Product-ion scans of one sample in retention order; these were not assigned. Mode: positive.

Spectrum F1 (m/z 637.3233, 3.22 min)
198.114 → 13; 199.122 → 9; 211.122 → 20; 225.141 → 11; 239.152 → 13; 243.120 → 10; 256.120 → 15; 269.127 → 12; 270.134 → 21; 271.144 → 48; 283.144 → 9; 284.150 → 20; 285.162 → 43; 305.177 → 8; 321.169 → 24; 323.148 → 14; 329.151 → 32; 337.105 → 9; 343.165 → 394; 344.083 → 9; 344.172 → 598; 345.175 → 104; 346.174 → 12; 469.215 → 10; 469.260 → 74; 470.263 → 32; 510.224 → 8; 511.226 → 11; 512.235 → 46; 513.241 → 17; 633.833 → 16; 634.347 → 16; 634.848 → 8; 635.305 → 25; 635.355 → 11; 637.323 → 999

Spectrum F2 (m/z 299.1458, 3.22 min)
105.034 → 72; 107.041 → 72; 111.046 → 101; 112.085 → 70; 113.055 → 91; 121.065 → 67; 123.081 → 75; 125.057 → 72; 139.076 → 119; 153.088 → 83; 156.877 → 67; 157.103 → 67; 165.091 → 72; 176.117 → 85; 189.104 → 80; 190.091 → 85; 197.099 → 88; 198.085 → 80; 208.103 → 70; 211.080 → 186; 212.106 → 78; 215.047 → 83; 245.837 → 80; 247.085 → 230; 248.093 → 116; 249.134 → 80; 255.160 → 72; 258.136 → 85; 265.143 → 98; 281.101 → 96; 281.154 → 67; 286.923 → 83; 288.133 → 78; 297.096 → 80; 297.170 → 91; 299.150 → 999

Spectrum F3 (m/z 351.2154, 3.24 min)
139.075 → 41; 148.053 → 42; 148.077 → 63; 180.099 → 75; 181.105 → 46; 182.094 → 41; 183.083 → 46; 183.125 → 58; 195.130 → 39; 202.093 → 59; 211.056 → 43; 223.085 → 57; 235.096 → 107; 244.083 → 49; 247.083 → 76; 258.068 → 50; 259.131 → 46; 259.160 → 46; 266.099 → 39; 273.104 → 43; 277.216 → 43; 293.059 → 42; 293.148 → 49; 298.141 → 43; 298.674 → 63; 315.091 → 47; 315.245 → 39; 321.084 → 50; 330.072 → 39; 333.163 → 49; 335.193 → 47; 339.126 → 41; 341.169 → 43; 349.098 → 54; 349.163 → 244; 351.213 → 999

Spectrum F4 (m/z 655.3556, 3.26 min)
90.917 → 55; 133.085 → 86; 177.111 → 51; 199.998 → 66; 205.046 → 94; 260.106 → 51; 267.055 → 50; 311.177 → 66; 325.125 → 57; 330.181 → 62; 337.058 → 82; 337.100 → 648; 338.107 → 999; 339.105 → 129; 340.106 → 59; 341.170 → 74; 365.129 → 81; 366.144 → 63; 429.161 → 50; 463.095 → 59; 468.566 → 66; 481.262 → 50; 503.270 → 57; 613.340 → 70; 644.359 → 279; 644.860 → 176; 645.361 → 66; 652.174 → 63; 652.343 → 385; 652.839 → 230; 652.884 → 100; 653.234 → 62; 653.348 → 90; 653.373 → 110; 653.836 → 51; 655.352 → 953

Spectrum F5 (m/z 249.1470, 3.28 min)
83.044 → 106; 83.084 → 52; 95.086 → 87; 99.026 → 97; 105.033 → 71; 110.063 → 61; 117.091 → 97; 127.009 → 74; 129.076 → 64; 131.006 → 74; 134.105 → 71; 143.068 → 68; 149.063 → 58; 151.078 → 100; 156.092 → 81; 167.046 → 55; 180.070 → 135; 197.009 → 55; 199.098 → 64; 207.025 → 71; 207.099 → 171; 211.067 → 77; 213.044 → 55; 215.018 → 68; 219.142 → 90; 221.101 → 55; 229.070 → 90; 231.060 → 77; 238.039 → 74; 241.066 → 81; 246.026 → 74; 249.144 → 999

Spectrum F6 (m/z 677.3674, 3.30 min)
81.034 → 52; 89.060 → 55; 125.058 → 58; 133.086 → 152; 142.094 → 46; 163.074 → 61; 177.107 → 68; 210.098 → 46; 227.883 → 55; 265.087 → 54; 276.122 → 65; 277.109 → 50; 283.178 → 58; 305.204 → 67; 335.188 → 84; 336.167 → 54; 337.106 → 653; 338.108 → 148; 365.077 → 65; 365.135 → 999; 365.193 → 64; 366.139 → 167; 366.203 → 52; 393.153 → 50; 395.230 → 54; 482.258 → 54; 521.735 → 50; 659.035 → 48; 666.376 → 252; 666.877 → 52; 667.377 → 122; 674.359 → 252; 674.858 → 255; 675.347 → 92; 675.396 → 82; 677.366 → 969

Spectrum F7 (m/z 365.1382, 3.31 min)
85.064 → 10; 99.041 → 9; 105.034 → 10; 107.049 → 9; 117.095 → 12; 127.037 → 9; 139.089 → 9; 151.113 → 10; 155.112 → 11; 160.075 → 15; 167.067 → 21; 168.048 → 9; 172.957 → 9; 182.093 → 11; 197.009 → 17; 199.098 → 9; 203.980 → 13; 212.083 → 13; 215.016 → 9; 243.095 → 22; 249.060 → 9; 249.114 → 9; 253.087 → 11; 277.112 → 9; 279.275 → 9; 282.078 → 12; 285.066 → 12; 292.199 → 10; 309.168 → 14; 335.095 → 11; 337.749 → 10; 339.235 → 11; 346.137 → 9; 363.138 → 12; 363.181 → 37; 365.135 → 999

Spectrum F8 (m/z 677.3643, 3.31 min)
89.057 → 63; 133.088 → 82; 149.061 → 61; 163.077 → 86; 177.110 → 64; 181.049 → 58; 207.057 → 59; 243.101 → 53; 278.105 → 40; 303.160 → 38; 335.150 → 39; 335.190 → 71; 337.103 → 586; 337.161 → 44; 338.110 → 71; 349.119 → 44; 362.169 → 57; 363.138 → 38; 363.223 → 48; 365.136 → 999; 366.137 → 110; 367.173 → 51; 367.211 → 54; 377.140 → 51; 407.174 → 45; 453.167 → 39; 465.243 → 38; 533.229 → 49; 585.133 → 40; 666.377 → 38; 674.357 → 162; 674.875 → 145; 675.214 → 100; 675.297 → 54; 675.412 → 48; 677.370 → 539

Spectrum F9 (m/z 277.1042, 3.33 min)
93.866 → 91; 109.061 → 63; 133.064 → 51; 143.052 → 74; 149.063 → 51; 154.119 → 83; 158.924 → 54; 159.125 → 74; 165.044 → 68; 167.067 → 74; 167.096 → 57; 173.047 → 94; 176.038 → 94; 178.062 → 54; 178.076 → 80; 184.079 → 68; 189.109 → 120; 195.025 → 103; 195.052 → 68; 197.009 → 80; 207.033 → 60; 207.104 → 68; 209.039 → 74; 211.075 → 74; 215.008 → 68; 221.152 → 71; 225.056 → 68; 232.171 → 68; 234.011 → 80; 238.169 → 94; 241.095 → 80; 241.144 → 71; 255.118 → 137; 268.111 → 54; 275.187 → 71; 277.102 → 999

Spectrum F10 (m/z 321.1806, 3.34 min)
83.085 → 66; 107.052 → 24; 108.081 → 161; 119.088 → 32; 126.091 → 275; 127.092 → 28; 132.083 → 31; 136.077 → 279; 137.076 → 33; 148.080 → 21; 150.092 → 331; 151.096 → 79; 168.101 → 998; 169.103 → 145; 178.085 → 368; 179.090 → 31; 196.034 → 25; 196.097 → 420; 197.101 → 37; 198.109 → 27; 233.168 → 33; 261.156 → 41; 262.165 → 32; 270.078 → 23; 275.175 → 239; 276.183 → 73; 283.167 → 21; 284.156 → 38; 293.186 → 412; 294.189 → 31; 303.131 → 44; 303.169 → 808; 304.173 → 77; 312.161 → 31; 319.143 → 97; 321.177 → 999

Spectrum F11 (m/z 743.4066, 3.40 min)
89.063 → 145; 111.045 → 85; 117.061 → 85; 120.971 → 83; 133.088 → 343; 177.111 → 90; 200.089 → 95; 233.066 → 101; 243.124 → 83; 261.100 → 88; 271.099 → 83; 282.071 → 88; 317.143 → 93; 337.099 → 181; 344.181 → 106; 361.161 → 114; 365.152 → 114; 369.234 → 101; 399.162 → 121; 426.246 → 85; 429.174 → 129; 430.133 → 88; 481.503 → 85; 525.295 → 98; 528.340 → 93; 555.212 → 85; 566.729 → 93; 694.127 → 93; 711.274 → 103; 716.248 → 103; 724.758 → 95; 740.395 → 93; 740.905 → 490; 741.205 → 106; 741.416 → 552; 743.411 → 999

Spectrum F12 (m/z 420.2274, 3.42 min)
85.067 → 54; 121.045 → 34; 124.081 → 39; 126.090 → 76; 137.083 → 43; 145.067 → 39; 149.056 → 36; 160.075 → 37; 162.068 → 37; 164.075 → 33; 165.065 → 33; 167.068 → 50; 181.036 → 38; 183.032 → 37; 209.118 → 36; 219.091 → 47; 221.108 → 88; 232.941 → 43; 233.074 → 96; 235.122 → 121; 236.131 → 46; 237.132 → 40; 249.142 → 57; 260.090 → 36; 295.069 → 40; 295.144 → 999; 296.147 → 151; 311.108 → 50; 314.149 → 57; 350.139 → 87; 362.202 → 36; 377.141 → 38; 403.201 → 38; 403.230 → 36; 418.211 → 37; 420.231 → 856

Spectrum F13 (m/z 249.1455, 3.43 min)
77.039 → 27; 91.051 → 45; 95.012 → 42; 105.044 → 40; 107.088 → 50; 120.067 → 36; 129.023 → 36; 136.075 → 36; 155.102 → 35; 163.026 → 36; 173.012 → 45; 173.047 → 30; 174.061 → 48; 185.087 → 50; 186.094 → 58; 192.110 → 33; 196.117 → 30; 197.018 → 29; 204.050 → 33; 214.078 → 23; 219.950 → 45; 226.115 → 27; 227.037 → 37; 228.122 → 37; 230.870 → 30; 231.041 → 52; 231.103 → 32; 231.139 → 26; 232.119 → 30; 234.072 → 30; 242.084 → 43; 249.144 → 999

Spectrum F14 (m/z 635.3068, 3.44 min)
137.032 → 59; 180.102 → 85; 194.076 → 62; 223.034 → 68; 246.127 → 54; 254.119 → 57; 273.198 → 55; 284.114 → 75; 285.152 → 60; 295.108 → 54; 297.091 → 57; 303.166 → 81; 319.166 → 68; 321.169 → 125; 323.182 → 86; 325.198 → 96; 337.104 → 117; 343.125 → 277; 344.174 → 77; 359.164 → 54; 365.140 → 64; 381.199 → 91; 461.172 → 55; 466.291 → 54; 470.126 → 54; 483.017 → 68; 509.245 → 67; 510.228 → 899; 511.175 → 90; 511.223 → 297; 512.230 → 72; 541.267 → 64; 546.141 → 59; 602.341 → 54; 632.732 → 93; 635.307 → 999

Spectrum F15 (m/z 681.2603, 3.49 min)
107.052 → 26; 137.061 → 26; 151.047 → 25; 164.082 → 32; 199.144 → 30; 205.048 → 48; 265.141 → 27; 297.158 → 25; 299.143 → 24; 303.089 → 29; 315.090 → 29; 337.103 → 611; 337.683 → 37; 338.112 → 93; 339.119 → 30; 365.084 → 41; 365.136 → 999; 365.191 → 30; 366.143 → 143; 367.129 → 34; 367.210 → 57; 368.209 → 45; 369.204 → 31; 374.130 → 24; 382.992 → 24; 387.200 → 37; 400.120 → 40; 425.162 → 27; 470.260 → 29; 524.188 → 27; 525.269 → 47; 559.317 → 26; 595.358 → 48; 601.250 → 28; 620.269 → 25; 681.251 → 70

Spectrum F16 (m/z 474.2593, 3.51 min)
83.085 → 55; 107.051 → 45; 123.114 → 41; 126.094 → 81; 150.048 → 54; 151.096 → 45; 159.088 → 41; 167.058 → 34; 174.089 → 36; 180.101 → 999; 181.106 → 55; 201.134 → 37; 207.120 → 37; 213.177 → 40; 219.100 → 32; 228.104 → 31; 241.099 → 47; 245.170 → 53; 287.141 → 33; 293.182 → 34; 305.185 → 127; 315.138 → 43; 317.171 → 44; 325.068 → 33; 326.160 → 169; 326.662 → 98; 327.167 → 52; 344.187 → 44; 383.129 → 37; 387.141 → 33; 401.136 → 105; 405.215 → 32; 427.205 → 36; 444.248 → 34; 472.246 → 36; 474.258 → 323

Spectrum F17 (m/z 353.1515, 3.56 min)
99.083 → 55; 105.036 → 87; 130.062 → 95; 130.079 → 49; 134.100 → 57; 136.070 → 55; 146.064 → 95; 150.092 → 59; 153.078 → 64; 165.088 → 49; 168.021 → 53; 180.100 → 57; 187.936 → 53; 188.072 → 127; 201.127 → 47; 205.108 → 97; 206.066 → 53; 211.128 → 79; 212.962 → 51; 223.810 → 64; 239.105 → 68; 251.092 → 49; 269.046 → 61; 279.231 → 64; 315.189 → 59; 317.178 → 61; 330.160 → 62; 331.022 → 57; 332.153 → 57; 333.207 → 85; 335.145 → 61; 335.187 → 72; 336.188 → 49; 349.149 → 59; 351.179 → 227; 351.214 → 999

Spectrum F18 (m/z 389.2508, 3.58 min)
99.042 → 25; 107.048 → 47; 123.120 → 24; 125.061 → 23; 135.083 → 24; 145.063 → 27; 150.067 → 21; 157.080 → 26; 163.068 → 22; 167.075 → 45; 168.074 → 21; 168.100 → 21; 190.094 → 22; 209.154 → 24; 227.077 → 20; 227.125 → 23; 249.098 → 27; 252.119 → 35; 257.091 → 23; 275.164 → 24; 277.089 → 28; 295.198 → 27; 315.103 → 23; 316.120 → 22; 317.134 → 21; 327.105 → 28; 331.143 → 25; 331.189 → 20; 335.193 → 26; 355.278 → 24; 370.296 → 24; 371.143 → 27; 371.200 → 24; 373.267 → 23; 387.269 → 25; 389.251 → 999

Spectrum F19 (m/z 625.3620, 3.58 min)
87.045 → 36; 180.099 → 37; 211.128 → 48; 225.136 → 36; 249.148 → 49; 271.147 → 71; 283.134 → 53; 285.162 → 151; 299.150 → 46; 300.180 → 41; 301.153 → 107; 309.168 → 37; 329.146 → 64; 336.207 → 38; 337.103 → 68; 343.166 → 150; 344.173 → 436; 345.172 → 82; 346.180 → 66; 365.136 → 69; 374.102 → 37; 408.225 → 74; 415.143 → 37; 450.235 → 42; 468.249 → 460; 469.252 → 289; 543.268 → 40; 591.319 → 60; 593.328 → 999; 594.337 → 286; 595.343 → 74; 621.573 → 36; 622.025 → 137; 623.239 → 47; 623.298 → 38; 625.361 → 309

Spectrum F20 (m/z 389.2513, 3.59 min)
125.096 → 28; 149.021 → 38; 149.065 → 58; 155.105 → 43; 160.988 → 34; 167.072 → 50; 171.097 → 48; 185.106 → 52; 193.116 → 35; 195.072 → 32; 196.101 → 29; 199.096 → 31; 203.070 → 30; 208.075 → 29; 217.054 → 56; 217.082 → 66; 229.093 → 35; 231.109 → 29; 255.101 → 34; 257.078 → 48; 268.117 → 29; 279.072 → 42; 279.109 → 40; 283.051 → 54; 301.132 → 34; 309.210 → 39; 315.202 → 35; 349.152 → 34; 352.122 → 44; 357.126 → 40; 369.144 → 75; 384.217 → 32; 387.148 → 69; 387.205 → 41; 387.243 → 52; 389.251 → 999

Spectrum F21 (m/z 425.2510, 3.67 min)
142.066 → 93; 157.106 → 93; 193.117 → 96; 197.074 → 102; 210.065 → 105; 233.161 → 99; 237.049 → 127; 238.109 → 90; 245.160 → 102; 247.096 → 118; 250.067 → 96; 255.157 → 87; 257.166 → 102; 259.110 → 93; 263.063 → 87; 271.132 → 115; 275.159 → 96; 285.144 → 87; 287.100 → 96; 295.142 → 96; 299.129 → 96; 307.145 → 93; 318.103 → 186; 319.165 → 127; 337.058 → 102; 351.220 → 109; 362.219 → 136; 367.209 → 93; 380.082 → 115; 388.127 → 93; 407.064 → 112; 408.204 → 90; 417.465 → 130; 423.194 → 270; 423.230 → 406; 425.250 → 999

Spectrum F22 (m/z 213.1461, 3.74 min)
83.083 → 49; 84.959 → 37; 97.065 → 72; 99.042 → 51; 105.029 → 56; 109.063 → 37; 113.026 → 44; 118.004 → 56; 136.102 → 49; 137.053 → 51; 139.005 → 59; 139.073 → 49; 143.004 → 61; 143.080 → 77; 143.997 → 63; 149.062 → 119; 150.063 → 185; 159.080 → 65; 176.147 → 37; 181.019 → 37; 189.066 → 54; 191.087 → 140; 194.158 → 70; 195.146 → 54; 196.147 → 56; 198.018 → 44; 201.100 → 40; 202.091 → 63; 204.090 → 80; 211.021 → 63; 211.131 → 72; 213.146 → 999

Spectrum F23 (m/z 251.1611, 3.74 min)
96.046 → 44; 99.987 → 91; 107.993 → 66; 121.101 → 74; 139.049 → 91; 152.061 → 91; 153.054 → 66; 153.124 → 63; 157.088 → 63; 162.059 → 96; 167.104 → 60; 171.097 → 82; 174.047 → 63; 187.150 → 49; 189.044 → 66; 191.018 → 52; 191.101 → 145; 198.014 → 52; 201.043 → 55; 207.053 → 85; 209.119 → 80; 211.093 → 52; 220.085 → 82; 233.079 → 47; 241.079 → 71; 249.143 → 118; 251.159 → 999

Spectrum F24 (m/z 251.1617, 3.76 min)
83.089 → 187; 97.060 → 89; 119.087 → 80; 131.087 → 67; 145.109 → 92; 177.053 → 95; 177.080 → 77; 180.083 → 58; 191.110 → 98; 199.091 → 77; 205.155 → 55; 207.054 → 61; 217.059 → 107; 222.151 → 64; 223.099 → 80; 229.080 → 89; 232.168 → 58; 238.043 → 70; 249.148 → 49; 251.164 → 999

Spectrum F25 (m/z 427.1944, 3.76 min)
83.085 → 74; 95.052 → 78; 105.069 → 59; 166.093 → 72; 180.079 → 74; 195.101 → 72; 219.121 → 95; 223.127 → 67; 224.135 → 91; 234.115 → 63; 247.146 → 67; 256.090 → 63; 259.059 → 85; 265.111 → 61; 271.034 → 72; 272.147 → 87; 273.122 → 69; 277.115 → 72; 292.197 → 104; 301.190 → 97; 326.130 → 76; 346.150 → 97; 356.664 → 61; 365.240 → 74; 368.144 → 61; 383.154 → 78; 385.091 → 61; 395.207 → 63; 405.184 → 74; 411.679 → 72; 413.227 → 72; 425.150 → 80; 425.184 → 160; 425.214 → 499; 425.250 → 286; 427.196 → 999

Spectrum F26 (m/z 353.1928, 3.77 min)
105.035 → 67; 127.111 → 49; 132.091 → 55; 137.005 → 49; 139.075 → 53; 139.110 → 59; 147.114 → 68; 149.066 → 48; 149.120 → 61; 151.111 → 46; 159.080 → 51; 162.122 → 53; 169.126 → 68; 172.122 → 51; 203.108 → 59; 214.089 → 59; 214.122 → 84; 226.142 → 44; 227.032 → 49; 233.160 → 51; 243.057 → 44; 249.153 → 55; 262.176 → 49; 287.063 → 70; 294.167 → 46; 316.188 → 91; 325.118 → 51; 327.091 → 53; 330.049 → 46; 333.198 → 48; 334.198 → 167; 335.254 → 55; 351.131 → 55; 351.214 → 506; 351.264 → 70; 353.193 → 999

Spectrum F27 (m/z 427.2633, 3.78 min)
163.074 → 67; 194.026 → 61; 195.138 → 52; 195.170 → 63; 196.106 → 71; 203.081 → 59; 206.123 → 69; 219.068 → 59; 257.046 → 57; 270.244 → 65; 274.076 → 71; 282.956 → 75; 291.192 → 105; 293.223 → 61; 301.191 → 197; 304.137 → 61; 315.177 → 57; 323.238 → 54; 325.165 → 54; 349.162 → 63; 351.206 → 94; 352.111 → 63; 359.191 → 54; 362.722 → 69; 373.204 → 98; 375.213 → 98; 377.073 → 73; 385.123 → 57; 391.256 → 61; 393.270 → 63; 409.226 → 63; 412.225 → 59; 417.096 → 54; 425.171 → 113; 425.217 → 429; 427.265 → 999

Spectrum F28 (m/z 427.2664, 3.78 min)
109.103 → 34; 111.043 → 40; 122.098 → 34; 126.040 → 33; 127.096 → 42; 127.115 → 50; 137.024 → 34; 137.057 → 65; 148.073 → 32; 169.075 → 41; 195.143 → 34; 197.019 → 36; 199.126 → 36; 210.121 → 33; 223.131 → 50; 239.125 → 37; 248.174 → 32; 249.144 → 32; 279.156 → 32; 299.120 → 40; 301.190 → 126; 321.044 → 34; 331.081 → 32; 336.219 → 46; 348.121 → 45; 353.064 → 51; 388.002 → 41; 390.125 → 47; 393.242 → 36; 407.207 → 42; 410.311 → 36; 416.158 → 42; 425.167 → 40; 425.207 → 195; 425.243 → 199; 427.266 → 999

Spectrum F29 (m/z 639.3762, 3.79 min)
181.105 → 104; 211.124 → 80; 245.128 → 75; 270.133 → 95; 283.145 → 83; 284.125 → 73; 285.157 → 122; 301.157 → 162; 323.149 → 76; 323.186 → 69; 325.154 → 65; 329.149 → 60; 330.156 → 85; 333.175 → 67; 337.102 → 111; 338.100 → 60; 343.167 → 310; 344.173 → 501; 345.178 → 79; 411.154 → 60; 437.231 → 62; 466.230 → 69; 468.038 → 63; 468.248 → 999; 469.250 → 221; 470.256 → 100; 591.327 → 60; 593.267 → 67; 593.333 → 953; 594.334 → 149; 595.338 → 64; 621.269 → 73; 637.227 → 90; 637.291 → 59; 637.360 → 104; 639.382 → 696

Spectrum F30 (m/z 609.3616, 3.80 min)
133.081 → 72; 154.078 → 78; 164.072 → 94; 166.084 → 85; 167.082 → 89; 173.115 → 83; 180.101 → 999; 181.103 → 132; 213.134 → 65; 257.160 → 87; 261.106 → 67; 287.134 → 101; 293.179 → 63; 303.168 → 672; 304.178 → 69; 319.179 → 108; 337.104 → 157; 347.161 → 89; 357.181 → 89; 358.183 → 74; 359.200 → 647; 360.205 → 130; 369.189 → 145; 383.127 → 65; 442.120 → 70; 464.738 → 65; 482.231 → 78; 484.282 → 401; 485.277 → 74; 486.295 → 85; 576.337 → 76; 606.368 → 99; 607.271 → 139; 607.316 → 231; 607.424 → 96; 609.359 → 880

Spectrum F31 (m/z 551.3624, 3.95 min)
126.090 → 46; 132.082 → 31; 133.084 → 33; 164.069 → 71; 166.088 → 53; 197.010 → 31; 199.134 → 30; 209.134 → 28; 213.135 → 36; 215.024 → 97; 226.151 → 40; 227.153 → 57; 241.171 → 113; 261.107 → 50; 270.132 → 42; 271.142 → 88; 272.155 → 29; 281.146 → 35; 299.176 → 403; 300.133 → 39; 300.182 → 587; 301.190 → 588; 302.195 → 77; 303.177 → 59; 311.181 → 37; 331.058 → 46; 338.108 → 39; 424.257 → 130; 425.264 → 105; 426.274 → 594; 427.277 → 139; 435.186 → 35; 548.379 → 33; 549.275 → 95; 549.344 → 999; 551.359 → 831

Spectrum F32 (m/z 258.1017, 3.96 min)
77.061 → 34; 85.943 → 57; 105.034 → 334; 106.039 → 50; 107.041 → 35; 109.061 → 39; 117.088 → 67; 118.099 → 43; 133.021 → 50; 135.046 → 29; 145.072 → 78; 147.031 → 28; 160.031 → 36; 160.992 → 117; 163.074 → 257; 163.097 → 32; 164.079 → 200; 174.121 → 34; 179.002 → 212; 179.218 → 48; 191.060 → 53; 192.063 → 30; 197.013 → 376; 197.084 → 191; 199.011 → 40; 206.088 → 147; 209.069 → 75; 215.022 → 538; 216.026 → 88; 229.197 → 29; 239.127 → 60; 239.160 → 54; 240.133 → 114; 245.122 → 29; 248.115 → 29; 258.102 → 999

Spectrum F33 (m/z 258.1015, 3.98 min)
79.057 → 44; 99.044 → 42; 105.034 → 139; 106.038 → 41; 117.090 → 113; 121.102 → 36; 123.040 → 45; 125.062 → 36; 138.090 → 39; 145.070 → 32; 146.068 → 35; 160.989 → 46; 163.078 → 205; 164.083 → 181; 166.053 → 106; 178.999 → 179; 191.200 → 38; 197.011 → 456; 197.082 → 157; 197.252 → 48; 198.011 → 39; 206.087 → 168; 209.067 → 116; 215.023 → 360; 216.020 → 52; 217.017 → 44; 218.074 → 38; 220.109 → 33; 233.034 → 74; 237.049 → 49; 237.140 → 48; 239.128 → 70; 240.128 → 44; 245.103 → 48; 253.066 → 39; 258.101 → 999

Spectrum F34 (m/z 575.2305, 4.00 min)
169.906 → 10; 261.057 → 12; 261.110 → 610; 262.061 → 11; 262.110 → 83; 335.179 → 39; 336.183 → 11; 337.105 → 999; 337.166 → 11; 338.107 → 202; 339.105 → 16; 341.699 → 12; 365.135 → 16; 366.146 → 18; 403.216 → 10; 573.300 → 13

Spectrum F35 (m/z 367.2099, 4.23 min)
110.107 → 22; 111.006 → 23; 131.065 → 22; 137.058 → 25; 138.092 → 17; 139.111 → 17; 141.089 → 23; 165.107 → 23; 177.083 → 23; 177.130 → 19; 183.083 → 17; 185.129 → 17; 189.107 → 37; 201.118 → 17; 207.225 → 17; 223.133 → 19; 229.115 → 25; 229.145 → 52; 245.119 → 19; 277.221 → 48; 281.147 → 22; 307.169 → 18; 329.204 → 23; 337.087 → 18; 347.216 → 27; 349.227 → 21; 350.190 → 25; 351.211 → 21; 351.254 → 17; 356.678 → 20; 365.054 → 23; 365.082 → 41; 365.136 → 999; 365.196 → 84; 365.229 → 56; 367.210 → 170

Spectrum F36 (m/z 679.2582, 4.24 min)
95.050 → 18; 99.043 → 18; 122.098 → 19; 163.111 → 20; 183.064 → 23; 193.088 → 23; 207.025 → 21; 227.065 → 19; 231.125 → 24; 321.241 → 19; 337.104 → 432; 338.108 → 52; 338.142 → 24; 347.171 → 20; 349.196 → 34; 353.234 → 35; 354.230 → 22; 365.136 → 999; 365.192 → 34; 366.104 → 25; 366.142 → 167; 367.137 → 52; 367.210 → 54; 377.148 → 19; 388.219 → 18; 389.203 → 31; 405.434 → 23; 471.159 → 24; 498.302 → 19; 555.065 → 19; 576.234 → 25; 593.618 → 19; 600.206 → 19; 658.225 → 18; 676.377 → 21; 677.356 → 38

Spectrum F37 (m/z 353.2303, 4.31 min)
99.078 → 9; 105.035 → 11; 109.026 → 8; 116.068 → 8; 125.030 → 10; 136.086 → 11; 137.095 → 9; 141.073 → 9; 141.092 → 8; 147.119 → 9; 149.095 → 9; 153.089 → 10; 167.020 → 9; 179.034 → 65; 193.123 → 15; 197.003 → 9; 197.091 → 13; 215.091 → 12; 238.066 → 11; 243.179 → 9; 274.225 → 14; 288.052 → 9; 293.210 → 9; 297.130 → 11; 299.105 → 8; 304.181 → 9; 307.002 → 9; 317.210 → 10; 329.171 → 12; 335.199 → 11; 335.359 → 12; 343.699 → 8; 350.990 → 9; 351.116 → 13; 351.213 → 566; 353.230 → 999

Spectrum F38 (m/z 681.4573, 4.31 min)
83.086 → 22; 147.051 → 19; 153.094 → 26; 173.115 → 25; 177.132 → 21; 229.080 → 26; 247.090 → 21; 270.321 → 20; 285.107 → 33; 286.099 → 22; 303.120 → 27; 337.104 → 589; 338.115 → 100; 339.116 → 39; 339.193 → 34; 349.201 → 22; 350.735 → 29; 351.214 → 722; 352.174 → 21; 352.220 → 123; 353.142 → 44; 353.230 → 690; 354.194 → 27; 354.235 → 121; 355.178 → 35; 362.029 → 24; 364.230 → 28; 365.136 → 999; 365.203 → 20; 366.140 → 199; 367.118 → 60; 368.118 → 30; 387.204 → 44; 405.224 → 29; 665.143 → 24; 679.367 → 20

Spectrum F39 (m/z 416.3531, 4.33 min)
93.073 → 43; 99.082 → 44; 114.094 → 41; 130.111 → 62; 141.998 → 53; 153.130 → 48; 159.113 → 56; 161.130 → 94; 173.002 → 56; 175.032 → 54; 189.112 → 60; 195.100 → 41; 213.129 → 54; 214.088 → 47; 216.108 → 79; 227.170 → 51; 228.062 → 46; 230.126 → 94; 247.087 → 66; 250.132 → 46; 255.212 → 57; 260.174 → 46; 273.219 → 66; 279.206 → 44; 349.113 → 48; 363.254 → 72; 371.132 → 56; 387.199 → 162; 398.138 → 46; 398.274 → 63; 398.339 → 66; 399.212 → 54; 400.288 → 50; 414.098 → 44; 414.347 → 44; 416.354 → 999

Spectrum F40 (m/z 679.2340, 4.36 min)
249.138 → 20; 258.077 → 26; 261.109 → 32; 271.163 → 19; 284.995 → 21; 285.101 → 49; 291.098 → 24; 335.178 → 27; 337.104 → 524; 338.111 → 100; 339.215 → 28; 349.196 → 49; 351.213 → 154; 352.210 → 36; 353.157 → 28; 353.229 → 201; 363.181 → 27; 365.095 → 87; 365.134 → 999; 365.217 → 57; 366.140 → 242; 367.141 → 33; 368.150 → 21; 368.215 → 20; 369.189 → 48; 369.226 → 40; 375.203 → 20; 379.226 → 19; 387.210 → 64; 409.091 → 20; 445.234 → 20; 514.747 → 25; 518.262 → 20; 527.288 → 19; 659.438 → 22; 677.391 → 32

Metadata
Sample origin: Homo sapiens
Mass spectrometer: maXis
Study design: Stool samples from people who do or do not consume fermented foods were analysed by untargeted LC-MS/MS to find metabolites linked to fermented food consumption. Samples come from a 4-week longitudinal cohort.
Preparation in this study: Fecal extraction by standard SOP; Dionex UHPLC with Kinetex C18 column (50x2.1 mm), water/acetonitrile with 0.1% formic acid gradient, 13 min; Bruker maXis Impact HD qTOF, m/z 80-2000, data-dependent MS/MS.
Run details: material: feces
Project: Danone fermentation study
